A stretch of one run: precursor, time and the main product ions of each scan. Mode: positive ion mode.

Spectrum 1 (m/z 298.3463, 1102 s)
71.9773 6
74.0984 5
83.0855 6
130.0644 6
130.0845 7
138.9697 9
146.0602 11
152.0775 9
156.8924 4
158.0574 5
159.0686 29
162.0556 5
166.0642 9
169.0848 5
172.0757 20
172.9346 4
173.0845 6
184.0749 28
185.0800 9
186.0547 8
198.0929 4
200.0754 6
203.1046 9
298.3463 100

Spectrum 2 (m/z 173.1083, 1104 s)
77.0396 7
90.9044 4
91.0556 4
100.9991 3
102.0219 4
106.0649 13
110.0623 2
117.0558 6
118.0672 5
128.0542 5
130.0663 6
131.0588 3
133.0722 3
144.0780 7
173.1080 100

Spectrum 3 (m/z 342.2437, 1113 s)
69.0728 5
98.9833 4
120.0798 8
129.0727 7
146.0587 5
148.9608 9
154.0645 6
155.0652 8
158.0582 20
159.0685 29
160.0727 8
161.0757 10
168.1007 8
169.8179 5
170.0581 6
172.0770 27
174.8825 6
184.0740 6
188.0708 6
200.1175 10
224.1087 8
244.1324 9
272.8816 6
302.8989 4
342.2436 100

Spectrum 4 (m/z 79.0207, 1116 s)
46.9821 11
46.9934 20
48.9738 21
61.0102 24
63.9970 100
65.4790 13
72.9870 5
79.0204 56

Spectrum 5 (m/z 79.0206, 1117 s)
61.0103 12
62.0172 20
62.9892 8
63.9981 100
79.0214 24

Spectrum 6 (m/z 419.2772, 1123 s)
86.0956 11
90.9764 10
109.0487 16
123.0784 16
155.0685 7
208.0953 11
267.1184 14
272.8502 12
277.8926 7
280.8992 8
298.9059 12
316.3198 12
339.2029 8
383.4241 8
419.2765 100

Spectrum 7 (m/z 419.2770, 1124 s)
64.0137 12
102.0334 10
121.0658 9
133.0827 15
136.0608 10
161.8999 6
225.0695 11
240.9177 9
289.0902 4
329.0560 9
351.2144 5
419.2787 100

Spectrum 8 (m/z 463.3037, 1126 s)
85.9964 11
90.9747 13
95.0493 9
111.0450 8
127.0366 12
164.9191 6
170.0914 9
182.0786 11
223.0680 7
259.0047 8
280.8468 4
310.9132 6
337.1593 9
366.1568 7
388.2526 5
394.2220 8
461.3429 13
463.3010 100

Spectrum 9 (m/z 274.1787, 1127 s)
81.0340 10
90.0428 9
93.0578 11
105.0456 9
128.0511 10
141.0585 9
146.0604 48
147.0660 22
148.0695 14
159.0689 10
159.2098 6
160.0695 6
171.0899 10
174.0533 10
175.0634 15
188.0685 12
188.9388 12
191.9627 10
202.0853 7
215.0515 7
258.1484 8
261.1075 10
274.1800 100

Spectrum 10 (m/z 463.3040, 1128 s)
69.0701 14
80.9457 9
96.9978 14
110.0712 12
135.0040 6
154.1354 8
214.9144 8
261.1250 7
267.1198 5
285.1496 8
290.8818 5
393.2147 6
463.3046 100

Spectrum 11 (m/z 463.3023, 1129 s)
57.0693 11
128.0457 5
171.0619 8
204.0012 6
220.9216 6
222.9803 4
262.1335 8
270.8759 7
368.2474 6
429.1705 5
463.3027 100

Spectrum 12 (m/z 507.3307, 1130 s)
80.9482 5
121.0691 10
129.0566 6
156.9535 8
171.0592 10
175.0340 9
201.1463 9
246.8772 6
258.9919 6
303.9779 7
308.9166 6
369.9991 4
424.0566 6
507.3279 100

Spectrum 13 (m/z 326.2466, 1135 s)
68.9945 14
98.9838 31
128.0546 5
128.9852 10
130.8885 10
159.0693 40
170.9015 8
171.0674 7
172.0434 11
172.0751 57
173.0800 9
183.1019 9
184.0708 5
185.0799 10
186.0892 12
189.0912 9
190.9074 5
202.9189 12
211.9898 10
241.1481 6
248.0549 12
326.2462 100

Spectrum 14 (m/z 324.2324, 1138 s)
80.9468 6
128.0622 6
145.0544 8
154.0669 11
156.0893 11
158.0614 8
159.0652 17
160.0744 6
161.0779 5
167.0714 10
172.0771 46
173.0417 5
173.0780 6
178.0642 8
183.0693 28
184.0764 45
185.0836 17
186.0908 18
194.1000 7
196.0796 9
198.0909 47
199.0954 7
200.1712 8
210.0922 4
225.1138 7
226.2468 4
277.1777 6
324.2314 100

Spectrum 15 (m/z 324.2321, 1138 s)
59.0518 9
79.0214 7
81.0726 8
84.9576 7
128.0638 8
129.0707 6
145.0530 16
154.0672 11
155.0596 17
156.0850 8
158.0587 7
159.0670 15
160.0808 6
168.0800 18
170.0607 11
171.0657 5
172.0763 29
181.0883 7
182.0935 7
183.0684 23
184.0744 38
186.0911 7
188.8933 6
198.0918 19
204.0883 5
219.0627 8
247.0397 6
324.2317 100

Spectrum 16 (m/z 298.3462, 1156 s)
67.0543 15
72.0795 14
74.0961 19
81.0171 11
119.9566 12
130.0485 7
130.0661 9
147.0675 12
150.1347 5
171.0638 9
172.0756 9
173.0781 11
184.0636 14
184.0750 17
185.0836 11
196.0750 14
280.2560 12
298.3467 100

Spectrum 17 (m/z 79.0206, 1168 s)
46.9949 6
59.9777 5
60.4823 7
61.0100 6
62.0189 19
62.9893 27
63.9974 100
68.9826 10
72.9897 7
74.4861 8
77.0386 8
79.0210 41

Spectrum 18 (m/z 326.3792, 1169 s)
55.0545 6
57.0683 4
58.0646 6
70.0660 5
71.0835 3
77.0060 4
98.9852 5
109.1008 5
118.9729 5
124.0098 3
130.0665 8
154.0652 4
159.0666 10
171.1494 3
172.0751 9
184.8633 2
215.1395 3
265.9992 4
309.2578 3
326.3788 100

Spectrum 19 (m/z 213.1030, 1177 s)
86.0949 8
93.0594 12
105.0647 9
116.9665 6
117.0581 9
129.0440 9
133.1024 11
135.9219 7
138.1272 8
141.0638 11
142.8675 5
150.0632 6
154.0669 14
155.0598 22
155.1649 5
156.0636 19
167.0578 10
169.0768 100
170.0859 47
171.0885 6
185.1562 10
198.0797 44
213.1048 89

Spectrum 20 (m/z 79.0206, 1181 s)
46.9939 15
59.9776 8
60.4802 6
60.9745 7
61.0115 42
62.0145 7
62.9896 12
63.9971 100
76.9987 7
79.0202 20

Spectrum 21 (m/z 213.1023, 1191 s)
85.9080 13
93.0577 25
95.0493 12
97.1026 14
103.9322 14
115.0524 14
121.9089 13
125.0203 19
130.0522 12
144.0818 12
145.0679 12
155.0623 14
169.0775 100
170.0831 69
176.0101 7
196.0724 8
198.0796 14
209.0619 9
213.1045 74

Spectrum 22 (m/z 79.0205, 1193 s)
45.9873 14
46.9952 14
48.9731 11
61.0089 12
62.9893 11
63.5416 5
63.9971 100
67.9935 11
76.9971 8
79.0200 37

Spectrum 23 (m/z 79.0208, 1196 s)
46.9959 9
51.0220 8
62.9913 18
63.9971 100
65.0004 9
65.9657 11
68.5009 10
79.0214 8

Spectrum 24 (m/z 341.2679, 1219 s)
82.9440 12
93.0703 11
120.0422 16
149.0227 8
159.0653 14
172.0743 13
172.9894 14
173.0787 7
176.0665 7
184.0760 15
212.1090 8
341.2647 100

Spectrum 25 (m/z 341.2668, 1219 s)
86.1041 6
135.1031 12
143.0852 6
145.0538 7
146.0619 15
149.0202 8
151.0323 11
160.0693 7
170.9530 14
176.0648 7
186.0914 12
188.0716 6
196.0746 9
212.0816 8
236.1367 9
288.8966 8
339.1880 17
341.2661 100

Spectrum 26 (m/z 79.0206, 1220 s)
46.9938 20
50.0150 13
62.0185 9
62.9882 9
63.9973 100
79.0203 68

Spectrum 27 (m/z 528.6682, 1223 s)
58.0648 15
70.0662 13
81.0684 10
83.0844 24
95.0488 15
95.0867 20
97.0656 13
121.1061 12
135.0897 14
136.0626 100
137.0665 14
139.0494 11
142.0633 10
177.0705 17
177.1639 12
218.9608 11
220.9156 12
232.8690 10
235.0142 11
290.9187 16
300.8848 12
301.1412 14
313.0977 15
319.2198 10
333.9441 16
351.1127 10
419.9776 13
509.3158 32

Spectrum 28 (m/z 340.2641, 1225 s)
117.0729 14
120.0424 8
138.9086 10
145.0505 22
150.9474 9
154.1155 9
156.0653 12
159.0690 39
160.0732 9
172.0751 97
173.0781 13
185.9580 9
200.1072 16
211.0971 11
224.9170 5
235.1423 5
242.9193 9
258.9515 10
273.9621 10
279.1876 12
283.1188 7
340.2631 100

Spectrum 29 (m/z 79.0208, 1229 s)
51.0238 7
57.4950 11
60.4811 5
61.0091 9
62.0184 8
62.9898 8
63.9970 100
79.0198 18

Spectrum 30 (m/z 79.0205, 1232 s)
46.9958 12
59.9742 6
60.4789 5
61.0099 6
62.0179 8
62.9898 6
63.9974 100
79.0208 30

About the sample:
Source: Pseudomonas aeruginosa
MS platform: timsTOF Pro
Study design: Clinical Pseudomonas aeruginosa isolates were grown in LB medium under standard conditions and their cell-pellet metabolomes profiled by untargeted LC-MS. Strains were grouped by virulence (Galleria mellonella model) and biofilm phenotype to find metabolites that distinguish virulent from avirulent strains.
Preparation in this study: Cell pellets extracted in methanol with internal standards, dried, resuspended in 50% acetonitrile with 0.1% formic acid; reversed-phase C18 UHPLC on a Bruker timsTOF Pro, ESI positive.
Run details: medium: LB medium; time: grown to OD600 about 2; strain: isolate MHH17704; method: reversed-phase C18 LC-MS, ESI positive, timsTOF Pro; material: bacterial cell pellet; extract: methanol
Title: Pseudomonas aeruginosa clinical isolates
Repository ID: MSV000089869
